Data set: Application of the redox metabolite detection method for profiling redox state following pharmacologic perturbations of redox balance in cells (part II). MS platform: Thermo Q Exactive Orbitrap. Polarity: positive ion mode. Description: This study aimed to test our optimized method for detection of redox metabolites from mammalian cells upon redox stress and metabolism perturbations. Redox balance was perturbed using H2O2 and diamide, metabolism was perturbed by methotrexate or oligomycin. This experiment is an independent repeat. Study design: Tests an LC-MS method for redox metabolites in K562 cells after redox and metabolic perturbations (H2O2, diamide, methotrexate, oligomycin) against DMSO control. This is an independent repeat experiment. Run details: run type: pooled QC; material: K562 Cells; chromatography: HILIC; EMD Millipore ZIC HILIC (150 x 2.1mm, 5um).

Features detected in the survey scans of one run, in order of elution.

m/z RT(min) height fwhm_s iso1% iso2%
235.913 0.46 6.5e4 45 - -
174.128 0.46 6.2e4 46 - -
280.162 0.46 5.0e4 48 - -
256.263 0.46 4.8e4 40 - -
373.069 0.46 4.5e4 12 - -
502.373 0.46 4.0e4 16 - -
174.112 0.46 3.6e4 9 - -
212.143 0.49 7.0e4 84 - -
105.954 0.49 6.0e4 49 - -
526.431 0.51 6.9e4 60 - -
185.117 0.51 4.1e4 12 - -
153.091 0.54 5.8e4 41 - -
168.138 0.54 4.4e4 27 - -
306.300 0.54 4.3e4 40 - -
417.040 0.54 4.2e4 27 - -
171.100 0.56 5.0e4 25 - -
136.112 0.56 4.4e4 40 - -
117.102 0.56 4.4e4 15 - -
520.485 0.56 4.0e4 15 - -
410.186 0.56 3.5e4 13 - -
403.305 0.59 5.0e4 28 - -
570.457 0.59 4.6e4 25 - -
253.179 0.59 4.3e4 22 - -
154.086 0.61 6.8e4 42 - -
200.165 0.61 3.1e4 15 - -
344.315 0.64 5.4e4 25 - -
546.400 0.64 4.6e4 33 - -
228.207 0.64 3.5e4 12 - -
197.154 0.64 3.5e4 12 - -
611.183 0.66 5.5e4 46 - -
211.169 0.66 4.6e4 44 - -
136.105 0.66 4.0e4 9 - -
214.253 0.66 3.6e4 22 - -
252.123 0.69 7.0e4 82 - -
344.228 0.69 6.9e4 45 - -
177.149 0.69 5.0e4 27 - -
139.112 0.69 4.8e4 24 - -
220.133 0.69 4.4e4 43 - -
211.108 0.69 4.3e4 16 - -
416.373 0.71 5.8e4 50 - -
237.170 0.71 5.0e4 36 - -
280.176 0.71 4.9e4 29 - -
294.227 0.71 4.7e4 42 - -
709.514 0.71 4.5e4 9 - -
213.123 0.71 3.6e4 28 - -
193.095 0.74 5.4e4 40 - -
415.211 0.74 5.3e4 52 - -
141.091 0.74 4.6e4 25 - -
181.122 0.74 4.5e4 12 - -
685.201 0.74 3.9e4 12 - -
183.102 0.74 3.8e4 12 - -
441.270 0.74 3.3e4 13 - -
229.235 0.74 3.1e4 9 - -
373.069 0.76 4.7e4 24 - -
232.010 0.76 4.0e4 10 - -
223.064 0.76 3.8e4 19 - -
156.138 0.79 4.9e4 63 - -
177.091 0.79 3.9e4 27 - -
234.918 0.81 6.2e4 21 - -
368.425 0.84 5.2e4 34 - -
212.033 0.84 4.1e4 12 - -
135.080 0.84 3.4e4 15 - -
157.170 0.86 6.5e4 62 - -
300.169 0.86 6.1e4 50 - -
738.622 0.86 5.9e4 51 - -
432.237 0.86 3.9e4 22 - -
74.099 0.89 1.2e5 20 - -
465.377 0.89 6.7e4 54 - -
415.042 0.89 6.5e4 51 - -
171.186 0.89 5.2e4 18 - -
378.357 0.89 4.5e4 22 - -
292.176 0.89 4.5e4 12 - -
577.414 0.89 4.4e4 16 - -
759.220 0.89 4.3e4 21 - -
293.949 0.89 3.5e4 9 - -
136.105 0.89 3.4e4 9 - -
137.071 0.91 4.7e4 23 - -
130.050 0.91 4.4e4 21 - -
399.394 0.91 4.3e4 18 - -
211.108 0.91 4.1e4 7 - -
352.320 0.91 4.0e4 15 - -
287.221 0.91 3.5e4 12 - -
272.138 0.94 4.7e4 25 - -
232.010 0.94 4.0e4 12 - -
125.084 0.96 5.5e4 52 - -
275.161 0.99 6.1e4 13 - -
368.962 0.99 6.0e4 13 - -
221.103 0.99 5.2e4 18 - -
290.161 0.99 5.1e4 12 - -
250.129 0.99 5.1e4 26 - -
123.117 0.99 5.0e4 12 - -
175.098 0.99 4.9e4 7 - -
191.093 0.99 4.8e4 34 - -
172.097 0.99 4.6e4 35 - -
250.166 0.99 4.4e4 10 - -
208.108 0.99 4.4e4 7 - -
145.097 0.99 4.2e4 28 - -
192.113 1.01 6.0e4 21 - -
264.145 1.01 5.8e4 22 - -
243.135 1.01 5.4e4 10 - -
184.002 1.01 4.9e4 21 - -
165.077 1.01 4.6e4 34 - -
289.177 1.01 4.6e4 8 - -
231.135 1.01 3.7e4 15 - -
194.104 1.05 5.8e4 21 - -
211.119 1.05 4.5e4 13 - -
212.106 1.05 4.1e4 40 - -
169.122 1.09 4.4e4 14 - -
187.180 1.12 5.4e4 9 - -
238.180 1.12 5.2e4 9 - -
280.105 1.12 4.9e4 9 - -
290.161 1.20 5.8e4 13 - -
168.113 1.23 1.5e5 23 - -
207.124 1.23 1.5e5 25 - -
167.093 1.23 1.4e5 23 - -
204.124 1.23 1.4e5 24 - -
191.129 1.23 1.3e5 29 - -
97.076 1.23 1.3e5 24 - -
218.140 1.23 1.3e5 36 - -
181.108 1.23 1.3e5 40 - -
150.103 1.23 1.2e5 44 - -
230.140 1.23 1.2e5 13 - -
209.140 1.23 1.2e5 24 - -
180.113 1.23 1.2e5 29 - -
179.129 1.23 1.2e5 36 - -
257.151 1.23 1.2e5 32 - -
192.124 1.23 1.1e5 39 - -
221.139 1.23 1.1e5 27 - -
182.129 1.23 1.0e5 23 - -
205.145 1.23 1.0e5 25 - -
262.166 1.23 9.8e4 23 - -
232.155 1.23 8.7e4 33 - -
175.098 1.23 8.5e4 13 - -
237.134 1.23 8.5e4 26 - -
219.124 1.23 8.4e4 26 - -
273.146 1.23 8.3e4 17 - -
210.124 1.23 8.1e4 15 - -
264.145 1.23 8.0e4 11 - -
206.104 1.23 7.9e4 22 - -
244.155 1.23 7.8e4 21 - -
287.161 1.23 7.7e4 9 - -
233.140 1.23 7.6e4 29 - -
261.145 1.23 7.6e4 26 - -
275.161 1.23 7.5e4 28 - -
235.155 1.23 7.5e4 33 - -
301.177 1.23 7.4e4 11 - -
196.108 1.23 7.3e4 32 - -
153.077 1.23 7.3e4 44 - -
274.166 1.23 7.3e4 24 - -
220.156 1.23 7.3e4 24 - -
153.113 1.23 7.3e4 42 - -
236.150 1.23 7.2e4 36 - -
189.113 1.23 7.2e4 43 - -
165.077 1.23 7.1e4 13 - -
245.150 1.23 7.1e4 33 - -
243.135 1.23 6.9e4 17 - -
271.166 1.23 6.9e4 19 - -
183.124 1.23 6.8e4 23 - -
246.171 1.23 6.6e4 19 - -
250.166 1.23 6.5e4 15 - -
400.244 1.23 6.2e4 17 - -
209.154 1.23 6.1e4 20 - -
262.129 1.23 6.1e4 20 - -
235.119 1.23 6.0e4 26 - -
236.114 1.23 6.0e4 9 - -
278.161 1.23 6.0e4 13 - -
86.060 1.23 5.8e4 28 - -
110.071 1.23 5.8e4 28 - -
250.130 1.23 5.8e4 11 - -
248.114 1.23 5.7e4 11 - -
178.098 1.23 5.7e4 15 - -
251.150 1.23 5.7e4 9 - -
197.140 1.23 5.6e4 22 - -
157.097 1.23 5.6e4 28 - -
216.979 1.23 5.5e4 9 - -
218.103 1.23 5.5e4 22 - -
263.161 1.23 5.4e4 9 - -
213.160 1.23 5.3e4 26 - -
167.129 1.23 5.3e4 13 - -
231.135 1.23 5.2e4 9 - -
225.134 1.23 5.1e4 15 - -
314.172 1.23 5.0e4 9 - -
164.082 1.23 4.8e4 30 - -
212.024 1.23 4.8e4 13 - -
141.091 1.23 4.8e4 11 - -
131.082 1.23 4.2e4 11 - -
252.145 1.23 4.2e4 15 - -
194.129 1.27 1.1e5 29 - -
248.150 1.27 9.9e4 39 - -
139.098 1.27 7.6e4 11 - -
198.124 1.27 7.2e4 31 - -
143.082 1.27 6.6e4 26 - -
203.129 1.27 5.9e4 9 - -
128.107 1.27 5.4e4 22 - -
143.118 1.27 5.4e4 28 - -
308.207 1.27 4.6e4 9 - -
314.147 1.30 6.6e4 15 - -
336.326 1.30 5.2e4 13 - -
152.128 1.34 5.8e4 17 - -
174.128 1.34 5.3e4 13 - -
